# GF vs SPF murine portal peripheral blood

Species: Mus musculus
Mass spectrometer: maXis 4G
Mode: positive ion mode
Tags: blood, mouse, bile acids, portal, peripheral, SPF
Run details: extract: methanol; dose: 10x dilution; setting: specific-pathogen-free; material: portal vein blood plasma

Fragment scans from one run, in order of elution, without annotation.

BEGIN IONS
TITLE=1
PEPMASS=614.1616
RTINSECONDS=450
123.0401 155
169.0841 155
202.9718 177
226.9912 155
248.8058 164
265.9183 212
275.0607 172
284.8813 164
291.8768 164
296.1335 168
318.8968 181
391.9773 177
482.8753 150
483.1797 190
485.1417 340
497.1381 539
498.1479 601
499.1530 283
526.1485 270
529.9597 239
533.7913 172
543.4307 168
555.1649 296
557.1647 579
572.1597 451
601.1656 150
612.3051 155
614.1676 999
END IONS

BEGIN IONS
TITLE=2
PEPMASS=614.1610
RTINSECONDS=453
123.0877 120
133.1052 111
141.0570 133
173.0026 127
206.9277 174
209.1329 168
280.8899 165
282.8962 124
296.9901 143
307.9231 146
319.0156 114
409.1779 143
454.3443 155
480.9765 140
482.1174 254
494.0779 162
498.0880 140
498.1520 485
499.1520 295
526.1602 168
527.1490 231
528.1567 120
531.1781 130
534.5597 120
557.1749 323
572.1524 999
573.1478 149
614.1602 460
END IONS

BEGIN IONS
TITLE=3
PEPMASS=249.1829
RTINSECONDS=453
81.0691 50
128.0005 34
128.9836 86
131.0048 77
133.0683 63
137.0195 70
157.0255 110
175.0269 54
184.9927 47
187.9987 81
190.9646 65
199.0666 83
203.0051 113
205.0607 47
210.1073 104
227.0529 90
236.0902 95
246.1232 65
249.1811 999
END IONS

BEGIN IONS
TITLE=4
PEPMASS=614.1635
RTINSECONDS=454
89.0700 132
175.1021 126
177.0904 132
221.0274 116
227.2171 123
264.0735 120
283.1167 138
311.8042 116
358.8653 120
434.1517 153
437.1952 165
455.0915 153
485.1484 156
493.9437 126
497.0964 126
498.1466 205
509.3267 162
513.1364 138
526.1518 202
527.1494 438
529.9907 123
557.1661 291
572.1459 340
574.1524 147
602.5855 129
612.1729 144
612.3669 156
614.1667 999
END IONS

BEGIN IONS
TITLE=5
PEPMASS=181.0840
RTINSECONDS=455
90.9021 124
95.9728 90
97.9674 200
100.9451 184
105.9436 130
113.9608 40
116.9675 107
117.9361 134
118.9820 77
123.0418 67
131.9735 104
135.0448 74
139.9571 227
140.9525 94
141.9642 281
153.9603 104
157.9403 53
159.9616 127
159.9760 120
163.1442 90
175.9834 70
181.0802 999
END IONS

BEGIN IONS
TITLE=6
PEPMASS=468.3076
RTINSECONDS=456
82.9477 71
104.1059 117
105.1118 84
125.0013 166
138.1444 80
165.0592 106
183.0027 82
184.0719 999
193.1241 75
195.0393 89
206.9242 93
207.0354 148
211.2044 168
215.9926 82
272.9829 86
299.9180 77
308.9691 111
317.0958 73
322.9284 89
375.0744 95
393.9156 117
418.0873 102
419.4561 75
424.5086 75
428.8008 95
450.2153 77
450.3018 100
468.3058 835
END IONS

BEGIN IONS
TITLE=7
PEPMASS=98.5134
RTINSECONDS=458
77.9977 36
87.0051 999
88.0225 117
96.0104 432
97.0095 249
END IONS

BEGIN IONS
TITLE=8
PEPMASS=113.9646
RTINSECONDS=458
81.9967 300
82.9965 124
86.0623 95
86.9939 108
87.0579 116
89.0042 150
90.9476 271
91.0012 139
91.0233 95
91.1215 134
92.0018 114
92.9223 34
96.0247 77
100.0045 101
101.0041 93
103.0186 126
109.0161 108
113.9654 999
END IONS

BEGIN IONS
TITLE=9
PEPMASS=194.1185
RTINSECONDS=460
97.9926 140
105.9634 93
107.9669 111
116.9671 115
125.0978 140
133.9778 97
135.0025 101
135.0441 316
138.0654 158
147.9577 97
149.0146 137
151.9499 320
153.9543 101
154.9440 75
155.9690 54
167.0204 122
169.9584 259
169.9976 43
170.9647 356
172.9747 172
194.1214 999
END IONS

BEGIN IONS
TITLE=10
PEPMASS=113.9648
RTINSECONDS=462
79.0153 120
80.9286 96
81.9966 601
82.9995 108
90.9489 233
91.0024 999
91.9998 176
97.0669 90
99.0063 36
100.0081 138
108.9573 90
112.0006 84
113.9642 502
END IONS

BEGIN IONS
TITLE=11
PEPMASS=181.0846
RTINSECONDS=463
84.9608 143
102.9489 121
113.9652 88
121.0680 99
123.0427 128
123.0824 216
125.9662 117
138.0656 165
139.1158 106
139.9246 95
141.9585 110
145.0522 84
148.0525 157
155.9717 48
157.9343 80
157.9892 106
159.9218 139
159.9760 146
160.0128 66
167.0295 143
172.9712 121
181.0875 999
END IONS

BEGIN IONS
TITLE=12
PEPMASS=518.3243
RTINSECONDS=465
91.0555 80
99.0442 69
104.1059 352
121.0716 102
125.0023 184
132.9832 71
141.0876 69
156.9672 71
161.0280 69
184.0755 596
185.0784 142
204.9302 109
207.1337 71
207.1866 66
235.0430 66
289.0661 71
324.9288 69
325.1828 84
329.0886 102
347.1231 120
397.2002 84
412.9229 80
417.0309 75
458.1772 73
498.4865 157
501.3100 93
507.4905 111
518.3220 999
END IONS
